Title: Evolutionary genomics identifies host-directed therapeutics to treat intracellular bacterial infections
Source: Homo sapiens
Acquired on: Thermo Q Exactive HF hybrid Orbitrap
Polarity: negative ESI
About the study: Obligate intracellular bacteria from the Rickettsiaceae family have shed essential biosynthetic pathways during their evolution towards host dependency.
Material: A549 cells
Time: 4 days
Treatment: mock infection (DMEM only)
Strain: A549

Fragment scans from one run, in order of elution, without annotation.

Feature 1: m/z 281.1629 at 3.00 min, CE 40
- [281.341,1]
- [281.249,100]
- [281.174,1]

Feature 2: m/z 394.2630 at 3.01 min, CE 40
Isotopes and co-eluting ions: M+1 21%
- [352.522,9]
- [301.773,16]
- [184.586,7]
- [126.439,7]
- [95.782,8]
- [86.604,7]
- [73.693,8]
- [61.987,100]
- [59.013,10]
- [58.471,7]
- [54.317,7]

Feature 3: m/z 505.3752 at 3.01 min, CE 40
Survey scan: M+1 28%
- [465.542,8]
- [463.037,7]
- [423.263,12]
- [385.771,8]
- [385.394,7]
- [333.099,8]
- [301.813,8]
- [301.778,20]
- [59.013,100]

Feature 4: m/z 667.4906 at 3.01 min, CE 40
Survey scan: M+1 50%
- [585.487,42]
- [386.094,8]
- [363.252,56]
- [359.705,8]
- [301.808,7]
- [281.248,100]
- [242.031,7]
- [174.799,9]
- [171.928,7]
- [56.033,6]
- [52.896,7]

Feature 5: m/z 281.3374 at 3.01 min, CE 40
- [281.249,100]
- [281.173,1]

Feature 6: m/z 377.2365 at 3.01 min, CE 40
- [329.103,8]
- [301.806,16]
- [281.249,100]
- [270.760,8]
- [86.025,7]

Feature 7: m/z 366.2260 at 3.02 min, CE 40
- [366.226,7]
- [301.804,8]
- [161.852,5]
- [63.941,4]
- [61.987,100]

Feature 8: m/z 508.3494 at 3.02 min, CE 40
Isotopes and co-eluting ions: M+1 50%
- [426.710,24]
- [406.085,20]
- [338.674,25]
- [301.793,35]
- [198.810,23]
- [180.004,25]
- [61.987,100]

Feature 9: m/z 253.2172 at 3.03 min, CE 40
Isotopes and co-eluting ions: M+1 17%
- [253.217,100]
- [68.924,2]

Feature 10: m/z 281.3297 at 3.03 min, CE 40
- [281.344,1]
- [281.249,100]
- [281.174,1]

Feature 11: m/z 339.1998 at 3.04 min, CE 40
- [339.200,100]
- [303.146,4]
- [301.784,5]
- [284.976,4]
- [281.250,6]
- [277.168,4]
- [261.034,4]
- [224.753,4]
- [183.011,34]
- [87.892,4]
- [53.978,3]

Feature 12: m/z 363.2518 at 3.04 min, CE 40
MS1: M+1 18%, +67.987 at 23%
- [363.251,25]
- [301.798,2]
- [281.248,100]
- [59.013,18]

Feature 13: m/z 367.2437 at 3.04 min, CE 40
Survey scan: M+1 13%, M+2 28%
- [318.294,30]
- [301.787,92]
- [76.053,27]
- [74.944,29]
- [61.987,100]

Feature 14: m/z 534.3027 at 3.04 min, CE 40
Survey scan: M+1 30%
- [433.717,7]
- [323.231,8]
- [312.291,100]
- [301.777,14]
- [244.873,7]
- [125.001,9]
- [114.999,9]
- [84.914,6]

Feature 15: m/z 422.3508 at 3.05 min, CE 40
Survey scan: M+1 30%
- [391.864,33]
- [230.563,33]
- [187.634,32]
- [176.613,34]
- [164.854,29]
- [117.634,29]
- [92.849,33]
- [59.013,100]
- [56.547,27]

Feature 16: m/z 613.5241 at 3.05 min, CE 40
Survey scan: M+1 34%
- [561.858,3]
- [308.001,3]
- [301.796,4]
- [281.249,100]

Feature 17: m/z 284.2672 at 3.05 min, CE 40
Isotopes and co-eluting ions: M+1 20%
- [284.267,100]
- [267.147,2]
- [88.414,2]
- [84.863,2]
- [80.021,2]
- [57.397,2]
- [54.464,2]
- [53.523,2]
- [51.128,2]

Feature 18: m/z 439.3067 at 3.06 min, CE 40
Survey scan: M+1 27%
- [301.812,23]
- [301.778,43]
- [171.921,19]
- [136.116,19]
- [61.987,19]
- [59.013,100]

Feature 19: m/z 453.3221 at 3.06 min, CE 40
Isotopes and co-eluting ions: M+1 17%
- [316.549,8]
- [301.792,15]
- [198.689,8]
- [170.521,8]
- [165.312,7]
- [158.604,8]
- [146.393,9]
- [110.165,7]
- [95.430,8]
- [93.714,8]
- [67.893,8]
- [65.227,8]
- [59.013,100]

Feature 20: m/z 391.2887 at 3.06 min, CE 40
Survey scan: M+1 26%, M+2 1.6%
- [331.267,2]
- [301.800,3]
- [59.013,100]

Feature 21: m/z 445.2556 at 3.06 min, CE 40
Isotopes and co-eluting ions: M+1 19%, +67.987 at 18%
- [363.251,67]
- [301.789,39]
- [281.250,100]
- [165.873,18]
- [141.016,22]
- [114.846,17]
- [103.927,17]
- [59.013,46]

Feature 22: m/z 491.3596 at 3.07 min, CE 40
- [301.784,100]
- [178.009,61]
- [111.135,59]
- [79.933,72]

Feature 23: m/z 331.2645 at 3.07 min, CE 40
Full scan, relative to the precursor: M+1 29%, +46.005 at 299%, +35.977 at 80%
- [331.266,100]
- [313.257,8]
- [301.805,5]
- [301.772,6]
- [295.246,7]
- [76.969,4]
- [69.952,2]
- [59.013,4]

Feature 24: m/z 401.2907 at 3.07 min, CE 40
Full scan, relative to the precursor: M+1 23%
- [311.517,72]
- [304.917,69]
- [301.805,100]
- [115.832,63]
- [53.594,64]
- [51.185,71]

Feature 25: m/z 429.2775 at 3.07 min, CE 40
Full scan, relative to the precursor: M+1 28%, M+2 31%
- [236.766,81]
- [222.570,91]
- [86.466,75]
- [85.135,100]
- [55.609,69]

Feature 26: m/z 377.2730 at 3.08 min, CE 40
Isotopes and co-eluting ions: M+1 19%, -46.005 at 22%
- [377.273,100]
- [301.787,12]
- [281.250,8]
- [96.959,90]
- [79.956,5]

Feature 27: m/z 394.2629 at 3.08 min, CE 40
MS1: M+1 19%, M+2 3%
- [301.785,7]
- [253.140,6]
- [151.823,5]
- [76.899,6]
- [61.987,100]
- [59.013,11]

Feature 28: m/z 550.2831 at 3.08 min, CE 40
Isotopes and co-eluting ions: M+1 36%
- [550.281,45]
- [493.181,6]
- [465.304,56]
- [301.786,7]
- [277.278,5]
- [215.126,4]
- [116.912,4]
- [96.959,100]
- [67.044,4]
- [61.987,10]

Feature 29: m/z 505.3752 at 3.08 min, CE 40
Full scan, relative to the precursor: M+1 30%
- [427.686,12]
- [301.813,20]
- [301.774,23]
- [221.786,12]
- [175.133,10]
- [59.013,100]

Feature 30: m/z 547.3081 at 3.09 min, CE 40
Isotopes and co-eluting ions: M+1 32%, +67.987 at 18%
- [547.311,6]
- [465.305,99]
- [386.252,2]
- [301.778,5]
- [96.959,100]

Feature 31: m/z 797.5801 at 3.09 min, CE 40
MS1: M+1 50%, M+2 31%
- [465.306,100]
- [301.791,23]
- [124.064,13]
- [96.959,92]

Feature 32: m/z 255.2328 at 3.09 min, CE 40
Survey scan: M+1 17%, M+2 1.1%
- [255.233,100]
- [219.844,1]

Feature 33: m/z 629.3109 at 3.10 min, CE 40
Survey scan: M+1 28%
- [465.303,100]
- [301.937,14]
- [301.793,17]
- [128.159,11]
- [96.959,84]

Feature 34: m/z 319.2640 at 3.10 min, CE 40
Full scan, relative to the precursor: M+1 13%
- [319.264,100]
- [301.787,5]
- [202.198,2]
- [129.441,2]
- [124.565,2]
- [102.816,1]
- [63.497,1]

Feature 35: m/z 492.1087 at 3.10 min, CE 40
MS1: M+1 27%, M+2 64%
- [492.110,60]
- [456.133,64]
- [301.796,10]
- [249.956,8]
- [220.853,100]
- [217.867,8]
- [202.887,34]
- [184.876,64]
- [177.060,9]
- [110.115,7]

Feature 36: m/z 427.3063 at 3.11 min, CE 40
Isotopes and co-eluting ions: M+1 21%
- [301.788,100]
- [153.595,34]
- [124.667,38]
- [124.341,36]
- [120.161,39]
- [84.637,37]
- [73.443,35]
- [66.978,35]
- [62.684,35]
- [54.644,31]

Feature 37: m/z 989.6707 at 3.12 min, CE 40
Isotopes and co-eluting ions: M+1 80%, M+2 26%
- [700.123,2]
- [465.305,100]
- [301.795,4]
- [96.959,76]
- [79.956,2]

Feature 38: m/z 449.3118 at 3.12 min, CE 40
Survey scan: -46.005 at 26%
- [301.800,63]
- [269.651,22]
- [215.369,22]
- [158.718,20]
- [107.446,19]
- [67.390,19]
- [59.012,100]

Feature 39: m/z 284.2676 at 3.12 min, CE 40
- [284.268,100]
- [63.096,2]

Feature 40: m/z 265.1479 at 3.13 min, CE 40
- [265.148,91]
- [181.034,3]
- [172.979,2]
- [96.959,100]
- [85.950,3]
- [79.956,3]

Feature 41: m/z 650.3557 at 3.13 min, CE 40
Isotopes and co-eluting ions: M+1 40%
- [465.302,100]
- [301.810,31]
- [301.772,34]
- [199.054,18]
- [141.129,19]
- [96.959,59]
- [74.041,16]

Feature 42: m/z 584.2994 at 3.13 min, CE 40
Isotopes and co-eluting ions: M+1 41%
- [460.278,5]
- [398.789,5]
- [312.291,100]
- [301.798,8]
- [149.025,4]
- [144.990,11]
- [136.066,4]
- [116.994,9]

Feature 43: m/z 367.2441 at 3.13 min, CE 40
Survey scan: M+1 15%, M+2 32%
- [116.106,100]
- [57.981,83]
- [52.905,79]

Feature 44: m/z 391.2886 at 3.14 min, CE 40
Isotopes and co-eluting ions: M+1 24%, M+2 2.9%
- [331.268,3]
- [59.013,100]

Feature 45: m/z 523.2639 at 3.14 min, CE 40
- [523.262,47]
- [498.873,13]
- [465.304,77]
- [441.188,16]
- [431.459,12]
- [431.287,12]
- [391.237,21]
- [301.799,24]
- [293.718,12]
- [293.001,11]
- [180.193,12]
- [134.916,12]
- [106.026,11]
- [96.959,100]
- [67.033,12]
- [58.995,11]

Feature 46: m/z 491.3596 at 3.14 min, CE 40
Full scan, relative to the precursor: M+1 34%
- [301.808,100]
- [183.110,57]
- [175.954,82]
- [92.900,69]

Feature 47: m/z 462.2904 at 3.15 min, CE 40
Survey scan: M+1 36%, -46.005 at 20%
- [332.865,11]
- [311.295,99]
- [301.812,19]
- [293.158,11]
- [121.954,100]
- [109.088,12]
- [61.987,13]

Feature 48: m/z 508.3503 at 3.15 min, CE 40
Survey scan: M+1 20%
- [448.075,19]
- [301.799,40]
- [206.097,22]
- [202.010,27]
- [178.794,21]
- [131.045,20]
- [61.987,100]

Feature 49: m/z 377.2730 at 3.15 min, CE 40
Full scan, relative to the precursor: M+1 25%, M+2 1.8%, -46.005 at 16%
- [301.784,100]
- [264.789,57]
- [239.247,58]
- [236.063,51]
- [79.989,45]

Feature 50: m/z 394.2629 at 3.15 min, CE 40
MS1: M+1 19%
- [370.412,8]
- [301.786,10]
- [220.228,8]
- [160.837,8]
- [137.054,8]
- [61.987,100]
- [59.013,11]

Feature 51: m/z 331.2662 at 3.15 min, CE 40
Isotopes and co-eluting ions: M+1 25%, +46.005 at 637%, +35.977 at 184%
- [331.267,100]
- [321.145,5]
- [313.258,14]
- [301.784,6]
- [295.247,12]
- [291.218,5]
- [60.974,4]

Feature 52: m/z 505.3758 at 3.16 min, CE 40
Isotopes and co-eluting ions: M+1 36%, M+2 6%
- [445.352,10]
- [301.804,12]
- [192.630,7]
- [127.425,9]
- [125.441,8]
- [80.480,8]
- [73.824,10]
- [71.208,7]
- [68.334,8]
- [59.013,100]
- [56.583,11]
- [54.592,8]

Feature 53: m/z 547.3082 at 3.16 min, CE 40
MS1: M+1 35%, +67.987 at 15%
- [465.306,100]
- [310.306,14]
- [301.778,75]
- [96.959,89]
- [95.892,14]

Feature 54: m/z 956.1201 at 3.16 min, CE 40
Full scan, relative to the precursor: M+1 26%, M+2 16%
- [426.503,95]
- [398.088,87]
- [172.571,96]
- [107.442,94]
- [90.433,100]

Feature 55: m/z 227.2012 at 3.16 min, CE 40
- [227.201,100]
- [144.585,6]
- [106.270,6]
- [75.545,5]
- [66.478,6]
- [54.281,5]

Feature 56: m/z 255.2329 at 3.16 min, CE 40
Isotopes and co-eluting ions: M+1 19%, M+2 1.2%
- [255.314,1]
- [255.233,100]
- [255.169,1]

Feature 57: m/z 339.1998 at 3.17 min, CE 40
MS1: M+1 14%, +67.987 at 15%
- [339.200,100]
- [301.814,7]
- [301.782,9]
- [183.012,41]

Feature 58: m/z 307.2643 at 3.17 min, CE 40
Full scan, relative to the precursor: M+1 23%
- [307.371,1]
- [307.264,100]
- [307.180,1]

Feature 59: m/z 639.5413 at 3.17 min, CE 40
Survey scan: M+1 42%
- [477.528,5]
- [307.264,100]
- [307.227,9]
- [301.809,7]
- [301.777,7]
- [282.026,5]

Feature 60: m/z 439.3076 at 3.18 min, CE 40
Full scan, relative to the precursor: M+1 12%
- [390.427,26]
- [352.267,28]
- [303.873,28]
- [301.789,37]
- [60.968,22]
- [59.013,100]

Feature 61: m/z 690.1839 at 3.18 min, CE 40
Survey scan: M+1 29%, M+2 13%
- [580.216,95]
- [471.403,10]
- [447.676,10]
- [311.972,10]
- [301.791,21]
- [255.233,100]
- [213.932,10]
- [203.888,9]
- [108.091,12]
- [91.952,9]
- [55.078,8]

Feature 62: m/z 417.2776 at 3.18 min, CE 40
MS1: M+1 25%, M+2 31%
- [301.789,38]
- [194.262,19]
- [108.058,20]
- [106.210,19]
- [100.319,19]
- [59.013,100]

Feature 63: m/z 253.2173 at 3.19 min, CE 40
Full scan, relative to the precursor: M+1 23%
- [253.217,100]
- [56.984,1]
